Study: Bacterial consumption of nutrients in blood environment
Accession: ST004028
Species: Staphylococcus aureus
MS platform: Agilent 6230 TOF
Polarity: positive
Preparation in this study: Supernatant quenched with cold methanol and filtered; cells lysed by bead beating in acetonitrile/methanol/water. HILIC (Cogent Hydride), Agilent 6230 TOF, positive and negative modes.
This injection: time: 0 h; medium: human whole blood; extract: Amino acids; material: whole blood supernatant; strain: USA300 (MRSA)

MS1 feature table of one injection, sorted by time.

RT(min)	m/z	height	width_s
5.12	212.133	2.6e4	13
5.12	333.032	2.2e4	9
5.12	828.537	1.9e4	15
5.12	355.011	1.8e4	10
5.12	742.572	1.6e4	18
5.12	719.510	1.6e4	8
5.12	367.155	1.6e4	11
5.12	107.048	1.2e4	29
5.12	296.158	1.1e4	16
5.12	551.398	1.1e4	8
5.12	103.056	1.0e4	7
5.12	836.601	9.5e3	12
5.12	135.112	8.4e3	5
5.14	274.277	4.9e4	56
5.14	226.145	3.8e4	12
5.14	732.555	3.1e4	60
5.14	727.574	2.9e4	17
5.14	227.082	2.9e4	11
5.14	178.010	2.7e4	12
5.14	88.039	2.7e4	10
5.14	435.245	2.1e4	7
5.14	370.183	1.8e4	7
5.14	202.146	1.8e4	12
5.14	526.251	1.8e4	11
5.14	318.182	1.4e4	13
5.14	131.050	1.2e4	14
5.14	632.201	1.0e4	8
5.14	717.566	1.0e4	11
5.14	202.217	8.4e3	9
5.14	254.145	8.4e3	5
5.14	413.208	8.2e3	7
5.16	744.586	2.5e4	19
5.16	74.024	2.5e4	11
5.16	331.168	2.0e4	6
5.16	464.387	1.9e4	9
5.16	772.592	1.8e4	18
5.16	116.050	1.5e4	9
5.16	663.446	1.3e4	11
5.16	219.041	1.2e4	10
5.16	763.581	1.0e4	15
